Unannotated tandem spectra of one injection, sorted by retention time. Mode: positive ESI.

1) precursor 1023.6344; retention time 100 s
496.339,1000 / 754.991,34 / 762.980,239 / 763.481,60 / 1023.642,532

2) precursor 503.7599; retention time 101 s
163.022,116 / 179.025,69 / 216.064,61 / 332.292,118 / 362.276,54 / 363.291,1000 /
400.245,208 / 443.274,219 / 444.280,717 / 486.299,595

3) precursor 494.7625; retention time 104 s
133.086,43 / 177.112,65 / 184.072,36 / 283.175,748 / 451.361,230 / 468.389,1000

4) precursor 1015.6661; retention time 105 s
496.339,358 / 518.321,35 / 519.325,34 / 520.330,39 / 991.670,1000 / 1013.655,51 /
1015.663,633

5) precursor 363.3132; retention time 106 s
89.060,36 / 89.066,108 / 177.108,203 / 195.122,1000 / 317.209,204

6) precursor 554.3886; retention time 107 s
184.072,132 / 313.273,64 / 459.246,577 / 478.326,52 / 496.339,1000 / 518.320,725 /
554.389,75

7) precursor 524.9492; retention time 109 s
104.107,107 / 105.110,42 / 124.999,72 / 184.073,1000 / 185.076,241 / 186.076,194 /
492.344,34 / 506.349,198 / 507.349,86 / 510.355,614

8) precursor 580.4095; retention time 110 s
184.073,150 / 504.343,61 / 522.355,1000 / 572.370,131 / 580.407,87

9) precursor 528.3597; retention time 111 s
104.107,66 / 184.073,145 / 339.287,35 / 387.288,43 / 461.255,51 / 469.290,312 /
502.330,51 / 504.348,92 / 520.338,654 / 528.363,1000

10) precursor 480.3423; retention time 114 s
104.107,25 / 124.999,26 / 181.025,27 / 184.072,48 / 240.099,30 / 308.294,69 /
339.289,798 / 419.256,50 / 462.297,263 / 480.340,1000

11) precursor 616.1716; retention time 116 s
133.086,39 / 371.228,107 / 415.254,26 / 416.258,53 / 417.257,45 / 511.282,53 /
557.161,145 / 570.353,43 / 570.456,228 / 616.177,1000

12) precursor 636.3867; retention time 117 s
184.073,209 / 549.369,7 / 619.435,26 / 636.395,1000

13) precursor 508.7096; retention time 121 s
104.107,86 / 184.071,61 / 445.269,658 / 466.386,32 / 483.362,326 / 483.409,159 /
504.340,1000

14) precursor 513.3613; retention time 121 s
184.073,102 / 185.076,63 / 186.077,80 / 445.270,57 / 457.149,39 / 483.364,32 /
495.351,73 / 504.341,110 / 508.374,193 / 513.363,1000

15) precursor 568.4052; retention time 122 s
184.073,118 / 473.264,159 / 492.344,52 / 510.355,1000 / 532.336,115 / 568.408,80

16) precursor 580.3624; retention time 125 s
184.073,375 / 522.354,153 / 531.273,88 / 531.386,504 / 580.360,1000

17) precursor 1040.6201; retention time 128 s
510.355,1000 / 848.630,126 / 1040.621,185

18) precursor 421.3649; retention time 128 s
149.027,39 / 239.145,146 / 279.230,40 / 289.287,41 / 299.277,69 / 307.302,65 /
317.292,57 / 335.293,839 / 352.232,80 / 352.320,1000

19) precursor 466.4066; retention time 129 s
215.142,66 / 223.050,79 / 239.149,89 / 244.996,81 / 279.115,80 / 321.028,140 /
335.178,70 / 377.091,279 / 433.153,1000 / 466.410,448

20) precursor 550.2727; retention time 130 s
119.086,224 / 120.089,129 / 133.064,42 / 321.029,140 / 377.091,189 / 399.207,52 /
433.152,56 / 489.215,44 / 532.277,42 / 533.280,1000

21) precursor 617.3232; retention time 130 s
129.101,45 / 264.130,49 / 265.132,46 / 377.090,46 / 398.205,60 / 399.206,54 /
533.279,1000 / 550.305,110 / 558.163,218 / 575.453,44

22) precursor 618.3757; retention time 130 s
88.113,257 / 119.085,11 / 531.274,33 / 533.280,10 / 558.168,29 / 559.165,9 /
618.377,1000

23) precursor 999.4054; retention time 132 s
455.135,63 / 511.197,707 / 553.255,75 / 562.319,23 / 622.339,197 / 622.404,35 /
999.406,1000

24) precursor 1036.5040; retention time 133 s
119.085,41 / 397.201,60 / 511.198,181 / 531.274,1000 / 546.352,75 / 547.355,102 /
548.299,448 / 548.357,87 / 999.407,254 / 1036.505,454

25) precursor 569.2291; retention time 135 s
119.085,23 / 342.313,29 / 397.202,19 / 411.179,18 / 471.299,35 / 472.306,46 /
530.373,60 / 531.272,278 / 531.381,154 / 569.229,1000

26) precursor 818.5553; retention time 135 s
503.307,141 / 562.317,35 / 672.523,49 / 716.551,757 / 818.556,1000

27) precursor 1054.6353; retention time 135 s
184.073,67 / 524.371,1000 / 716.550,33 / 818.555,157 / 1054.637,188

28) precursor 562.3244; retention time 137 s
146.982,74 / 162.955,33 / 285.281,12 / 341.305,281 / 487.279,350 / 503.252,206 /
546.353,251 / 562.327,1000

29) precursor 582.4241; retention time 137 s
184.073,396 / 487.279,31 / 503.252,148 / 506.360,33 / 524.370,1000 / 546.353,30 /
562.323,474 / 582.423,100

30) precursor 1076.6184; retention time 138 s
487.278,82 / 546.352,1000 / 1069.715,793 / 1076.616,299

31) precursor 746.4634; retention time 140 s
184.073,157 / 616.178,22 / 633.452,708 / 746.458,1000

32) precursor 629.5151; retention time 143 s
89.060,118 / 133.085,391 / 177.111,237 / 371.227,232 / 415.253,839 / 416.256,1000 /
488.280,110 / 547.353,283 / 584.471,546 / 612.473,245

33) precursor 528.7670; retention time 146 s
104.107,136 / 184.072,935 / 185.076,654 / 186.077,1000 / 187.080,314 / 343.310,110 /
508.366,70 / 509.367,525 / 510.371,490 / 526.691,92

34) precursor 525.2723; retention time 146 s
86.098,62 / 104.108,269 / 105.111,114 / 125.000,113 / 184.073,1000 / 185.076,437 /
342.308,127 / 506.359,66 / 507.362,991 / 523.698,106

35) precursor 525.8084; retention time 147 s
86.097,41 / 104.108,182 / 105.111,49 / 125.000,76 / 184.073,1000 / 185.076,270 /
342.308,49 / 507.364,368 / 508.366,40

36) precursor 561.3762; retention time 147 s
177.110,20 / 327.200,191 / 523.421,46 / 540.445,458 / 561.374,1000

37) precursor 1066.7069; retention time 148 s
506.357,83 / 524.368,514 / 627.467,35 / 1047.729,1000 / 1066.708,626

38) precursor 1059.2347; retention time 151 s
524.368,157 / 525.372,52 / 546.350,82 / 547.354,28 / 622.336,20 / 622.405,31 /
1047.731,438 / 1048.735,423 / 1049.736,51 / 1059.221,1000

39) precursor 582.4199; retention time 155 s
184.072,563 / 219.173,37 / 506.358,45 / 524.369,1000 / 526.182,34 / 532.373,199 /
550.385,921 / 582.423,102

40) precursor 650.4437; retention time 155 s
184.072,1000 / 506.362,36 / 524.370,438 / 550.384,44 / 582.240,101 / 582.422,40 /
648.333,31

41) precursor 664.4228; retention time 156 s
184.073,307 / 337.023,126 / 393.084,141 / 469.115,102 / 525.179,464 / 581.240,911 /
637.302,385 / 664.417,1000

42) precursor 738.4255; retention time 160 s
102.091,71 / 102.128,410 / 525.181,124 / 581.240,466 / 637.302,1000 / 659.288,32 /
682.360,865

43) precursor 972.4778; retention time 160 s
581.242,153 / 637.303,1000 / 638.311,200 / 654.330,351 / 655.335,51 / 972.482,248

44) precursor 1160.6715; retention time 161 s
524.370,1000 / 581.241,80 / 637.304,222 / 638.308,38 / 1160.666,155

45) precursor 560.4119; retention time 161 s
125.096,115 / 146.979,184 / 227.125,489 / 355.284,599 / 355.318,192 / 371.240,637 /
399.270,548 / 501.293,570 / 525.373,759 / 560.412,1000

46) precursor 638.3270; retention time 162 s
337.023,65 / 393.086,58 / 394.089,44 / 470.121,31 / 525.179,93 / 526.183,228 /
581.242,208 / 582.246,1000

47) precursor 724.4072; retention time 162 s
88.076,7 / 88.113,205 / 637.304,10 / 675.259,102 / 724.409,1000

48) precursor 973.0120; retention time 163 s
581.242,118 / 582.245,48 / 637.304,1000 / 638.309,486 / 639.312,33 / 654.332,268 /
655.335,136 / 724.408,32

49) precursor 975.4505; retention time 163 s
581.242,206 / 582.246,85 / 637.305,1000 / 638.308,491 / 654.330,125 / 655.336,65 /
659.286,437 / 660.288,199 / 972.983,157 / 975.460,202

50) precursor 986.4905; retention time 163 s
581.241,142 / 637.303,1000 / 638.307,185 / 654.330,217 / 659.287,187 / 660.289,100 /
682.361,943 / 683.364,108 / 972.984,173 / 975.460,374

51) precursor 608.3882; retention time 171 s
184.072,355 / 531.274,78 / 533.277,68 / 578.338,58 / 589.325,1000 / 608.390,927

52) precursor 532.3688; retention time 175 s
119.086,1000 / 120.089,346 / 133.065,160 / 263.127,95 / 264.131,86 / 398.206,121 /
412.184,76 / 413.267,105 / 473.302,163 / 532.372,315

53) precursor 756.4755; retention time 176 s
184.073,250 / 379.281,729 / 616.173,29 / 617.182,111 / 675.232,33 / 732.488,37 /
735.497,28 / 735.569,36 / 756.481,1000

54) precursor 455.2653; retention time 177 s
321.205,124 / 339.218,1000 / 357.230,205 / 381.270,58 / 395.245,267 / 414.270,44 /
455.267,820

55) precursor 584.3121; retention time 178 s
159.080,203 / 175.014,45 / 231.077,44 / 253.122,31 / 483.190,118 / 539.253,1000 /
556.273,43 / 584.310,541

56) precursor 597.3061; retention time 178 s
59.062,135 / 159.080,63 / 175.015,26 / 455.133,84 / 483.189,86 / 539.253,613 /
556.271,44 / 584.313,491 / 584.424,40 / 597.308,1000

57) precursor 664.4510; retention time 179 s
125.000,10 / 184.072,295 / 455.132,13 / 537.278,11 / 539.254,35 / 560.262,21 /
584.306,20 / 597.303,216 / 597.446,61 / 664.451,1000

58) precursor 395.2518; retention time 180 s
135.115,38 / 247.239,233 / 265.251,655 / 283.260,61 / 339.221,76 / 339.289,1000 /
357.299,908 / 374.324,199 / 378.350,49 / 395.254,415

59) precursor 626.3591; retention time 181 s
88.113,48 / 531.272,65 / 557.162,187 / 616.174,1000 / 626.358,259

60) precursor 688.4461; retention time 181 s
184.072,223 / 433.362,28 / 503.306,39 / 557.157,31 / 616.175,235 / 626.359,271 /
626.429,38 / 628.342,31 / 676.222,36 / 688.451,1000

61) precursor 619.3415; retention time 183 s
88.077,44 / 88.112,227 / 89.116,43 / 119.085,30 / 397.201,47 / 531.274,382 /
532.282,36 / 576.325,114 / 589.327,1000 / 619.341,64

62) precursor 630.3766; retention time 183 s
100.112,188 / 119.084,176 / 397.197,122 / 531.271,825 / 532.270,76 / 576.329,148 /
589.325,617 / 619.339,99 / 619.376,344 / 630.383,1000

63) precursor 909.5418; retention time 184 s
379.281,65 / 435.167,62 / 545.278,33 / 553.255,1000 / 632.173,36 / 632.378,472 /
909.547,212

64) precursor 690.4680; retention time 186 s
165.090,62 / 184.073,220 / 391.285,7 / 431.387,211 / 607.416,30 / 624.447,104 /
630.481,19 / 690.469,1000

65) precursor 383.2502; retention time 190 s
323.227,46 / 341.234,292 / 359.247,156 / 367.282,1000 / 383.255,202

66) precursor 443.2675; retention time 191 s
149.023,434 / 323.224,162 / 327.222,282 / 341.236,1000 / 345.232,269 / 359.246,593 /
367.284,87 / 383.246,256 / 401.255,178 / 443.267,517

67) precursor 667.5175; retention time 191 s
327.218,102 / 341.235,141 / 345.230,73 / 359.245,86 / 369.335,53 / 383.246,31 /
515.307,225 / 574.380,431 / 607.495,153 / 667.515,1000

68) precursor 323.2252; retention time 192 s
56.966,137 / 96.101,17 / 175.062,22 / 193.080,94 / 219.095,50 / 302.304,410 /
302.326,59 / 323.225,1000

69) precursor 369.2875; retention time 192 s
302.303,5 / 323.148,11 / 323.193,15 / 341.238,126 / 359.247,106 / 369.287,1000

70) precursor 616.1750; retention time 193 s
203.143,39 / 219.175,1000 / 557.164,73 / 597.400,276 / 616.176,752

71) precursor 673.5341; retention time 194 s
219.174,68 / 329.243,1000 / 367.281,139 / 389.263,47 / 557.162,177 / 597.402,95 /
616.176,782 / 616.347,87 / 673.534,670

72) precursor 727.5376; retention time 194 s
327.220,70 / 341.234,35 / 345.229,41 / 383.249,60 / 443.267,204 / 607.496,63 /
667.518,984 / 700.457,34 / 719.560,1000 / 727.538,101

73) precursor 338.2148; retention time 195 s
84.079,274 / 87.044,223 / 101.060,701 / 115.074,64 / 127.086,426 / 195.112,250 /
221.207,266 / 255.147,286 / 280.096,1000

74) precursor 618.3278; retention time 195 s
384.189,16 / 602.354,503 / 618.329,1000

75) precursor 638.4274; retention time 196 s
59.062,170 / 602.356,94 / 618.184,141 / 618.329,1000 / 621.309,54 / 638.426,550

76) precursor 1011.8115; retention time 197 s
351.308,149 / 667.517,831 / 695.601,52 / 727.538,109 / 1011.809,1000

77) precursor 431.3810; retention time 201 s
163.148,83 / 228.194,121 / 244.190,102 / 341.241,98 / 350.302,66 / 359.251,140 /
367.280,876 / 382.100,52 / 383.330,1000 / 431.385,539

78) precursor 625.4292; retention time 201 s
369.334,84 / 515.309,1000 / 574.382,849 / 625.430,271

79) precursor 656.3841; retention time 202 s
493.262,95 / 515.307,289 / 574.384,583 / 583.250,39 / 583.281,103 / 596.354,43 /
625.430,362 / 639.310,804 / 639.342,1000 / 656.378,537

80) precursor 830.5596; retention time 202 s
184.073,129 / 493.268,33 / 515.307,61 / 574.381,121 / 625.427,33 / 639.312,253 /
639.345,236 / 656.374,113 / 812.544,56 / 830.549,1000

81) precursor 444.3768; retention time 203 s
59.063,836 / 184.072,120 / 317.283,476 / 334.266,112 / 334.309,566 / 342.236,116 /
360.252,162 / 399.242,174 / 427.303,167 / 444.377,1000

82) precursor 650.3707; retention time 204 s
184.073,464 / 369.337,40 / 534.323,41 / 534.390,202 / 552.400,1000 / 590.345,49 /
650.367,675

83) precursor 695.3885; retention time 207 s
59.062,280 / 353.186,39 / 580.536,45 / 581.277,82 / 637.340,422 / 682.362,1000

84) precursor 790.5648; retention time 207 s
177.090,28 / 184.072,167 / 682.373,25 / 695.357,748 / 772.545,170 / 790.560,1000

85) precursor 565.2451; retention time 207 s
59.064,18 / 215.143,54 / 223.050,80 / 271.206,76 / 279.112,100 / 453.123,76 /
478.381,222 / 509.190,146 / 565.247,1000

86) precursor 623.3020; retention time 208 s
59.062,39 / 184.072,136 / 560.403,68 / 578.416,1000 / 623.299,165

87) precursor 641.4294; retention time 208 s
219.173,1000 / 560.405,66 / 578.416,534 / 623.297,359 / 623.410,95 / 641.427,530

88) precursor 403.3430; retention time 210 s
267.265,103 / 284.293,487 / 297.175,54 / 316.954,75 / 341.092,204 / 341.221,58 /
341.267,388 / 385.332,1000 / 385.362,69 / 403.339,77

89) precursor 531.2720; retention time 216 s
119.086,604 / 133.064,181 / 397.199,155 / 411.181,87 / 453.334,82 / 471.345,101 /
480.274,55 / 498.285,49 / 515.333,202 / 531.273,1000

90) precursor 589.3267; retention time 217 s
59.063,318 / 327.252,69 / 355.246,139 / 397.198,178 / 531.272,938 / 541.407,67 /
559.457,51 / 576.326,504 / 576.406,68 / 589.325,1000

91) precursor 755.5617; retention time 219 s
126.021,47 / 332.291,52 / 337.252,64 / 355.262,55 / 462.265,227 / 480.275,1000 /
498.287,472 / 738.530,270 / 755.558,317

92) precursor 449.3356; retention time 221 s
59.062,1000 / 365.344,40 / 383.296,34 / 383.331,455 / 449.336,612

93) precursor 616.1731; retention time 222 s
184.073,19 / 498.148,12 / 557.162,112 / 586.416,8 / 604.434,201 / 616.175,1000

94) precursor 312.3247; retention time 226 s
149.021,61 / 177.008,41 / 177.038,41 / 195.018,107 / 195.054,65 / 211.136,45 /
219.055,130 / 256.264,121 / 279.090,171 / 312.323,1000

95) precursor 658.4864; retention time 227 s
133.063,29 / 177.090,367 / 184.073,136 / 357.239,31 / 459.255,40 / 506.360,66 /
524.370,567 / 617.178,26 / 658.487,1000

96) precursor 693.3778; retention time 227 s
59.062,78 / 177.091,157 / 459.259,57 / 524.372,140 / 658.308,316 / 658.489,952 /
658.544,33 / 693.377,1000

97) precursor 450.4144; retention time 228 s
59.062,143 / 301.138,58 / 347.314,113 / 413.265,1000 / 433.386,47

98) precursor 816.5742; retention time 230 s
184.073,276 / 788.543,108 / 796.545,179 / 798.559,139 / 814.555,938 / 816.569,1000

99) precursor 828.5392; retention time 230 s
184.072,178 / 437.339,15 / 796.544,28 / 798.554,58 / 810.515,21 / 814.550,103 /
816.568,442 / 828.534,1000

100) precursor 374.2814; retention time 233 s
163.071,31 / 258.029,39 / 310.218,36 / 310.307,1000 / 319.116,58 / 319.300,337

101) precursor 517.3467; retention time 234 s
379.355,125 / 421.365,163 / 449.365,74 / 467.375,127 / 477.362,81 / 494.361,116 /
495.365,90 / 512.346,92 / 512.402,269 / 517.349,1000

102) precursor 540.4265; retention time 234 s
327.202,43 / 421.360,139 / 449.368,33 / 467.359,37 / 477.355,97 / 494.355,34 /
495.361,38 / 512.395,84 / 517.347,1000 / 540.423,932

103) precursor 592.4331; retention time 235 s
104.105,22 / 184.072,132 / 334.238,24 / 352.250,43 / 512.412,21 / 564.436,120 /
574.427,73 / 582.395,22 / 582.461,237 / 592.429,1000

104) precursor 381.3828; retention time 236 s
172.944,18 / 196.126,24 / 208.964,21 / 236.993,21 / 251.009,18 / 265.268,37 /
319.298,57 / 336.323,134 / 364.309,22 / 381.383,1000

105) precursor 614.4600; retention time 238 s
133.064,30 / 177.090,420 / 414.269,22 / 415.231,64 / 453.334,20 / 478.362,21 /
496.339,91 / 496.373,110 / 555.167,27 / 614.461,1000

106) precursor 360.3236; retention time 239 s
88.113,29 / 105.033,79 / 105.068,53 / 122.095,107 / 163.075,720 / 250.975,53 /
277.115,31 / 343.107,25 / 343.155,69 / 360.325,1000

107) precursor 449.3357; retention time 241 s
59.062,1000 / 312.325,567 / 371.251,38 / 449.335,389

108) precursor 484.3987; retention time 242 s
165.028,29 / 183.040,45 / 229.002,102 / 379.107,47 / 435.171,196 / 455.352,44 /
467.319,41 / 477.218,109 / 477.295,38 / 484.399,1000

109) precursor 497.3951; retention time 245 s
59.063,625 / 184.073,303 / 284.174,102 / 371.235,96 / 415.274,136 / 453.255,93 /
478.390,603 / 479.329,91 / 490.393,447 / 497.392,1000

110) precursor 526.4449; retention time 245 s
88.113,824 / 184.072,96 / 185.075,47 / 413.268,46 / 490.392,93 / 497.314,51 /
497.339,204 / 497.395,276 / 509.397,55 / 526.444,1000

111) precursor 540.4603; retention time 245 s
102.127,228 / 184.072,52 / 223.059,41 / 327.196,41 / 327.211,89 / 454.264,35 /
497.346,74 / 497.402,53 / 526.374,382 / 526.442,1000

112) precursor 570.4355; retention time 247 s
133.065,67 / 149.023,97 / 150.026,85 / 151.028,59 / 177.090,736 / 371.205,105 /
393.291,115 / 535.366,26 / 570.434,1000

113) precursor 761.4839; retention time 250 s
179.106,50 / 184.072,39 / 219.174,1000 / 413.266,64 / 543.473,32 / 561.481,77 /
578.516,32 / 688.398,33 / 744.453,89 / 761.482,996

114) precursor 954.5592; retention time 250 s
219.174,272 / 561.487,20 / 744.471,26 / 761.484,509 / 761.588,65 / 954.556,1000

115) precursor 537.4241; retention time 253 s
59.062,223 / 375.283,8 / 391.253,18 / 417.291,13 / 433.255,13 / 435.293,15 /
451.305,35 / 477.298,10 / 537.423,1000

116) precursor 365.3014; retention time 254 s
264.129,48 / 282.137,21 / 282.171,28 / 347.268,55 / 347.322,26 / 350.179,24 /
350.206,32 / 350.253,24 / 350.340,610 / 365.301,1000

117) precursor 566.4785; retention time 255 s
88.114,375 / 369.349,896 / 371.313,340 / 388.346,390 / 416.306,216 / 458.355,907 /
458.394,182 / 458.419,363 / 464.380,183 / 566.476,1000

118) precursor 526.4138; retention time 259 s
133.064,120 / 177.090,797 / 184.072,24 / 327.178,218 / 526.408,1000

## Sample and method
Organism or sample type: Mus musculus
Sample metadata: treatment: maternal Western diet plus BPA; time: 10 months; material: plasma
Project: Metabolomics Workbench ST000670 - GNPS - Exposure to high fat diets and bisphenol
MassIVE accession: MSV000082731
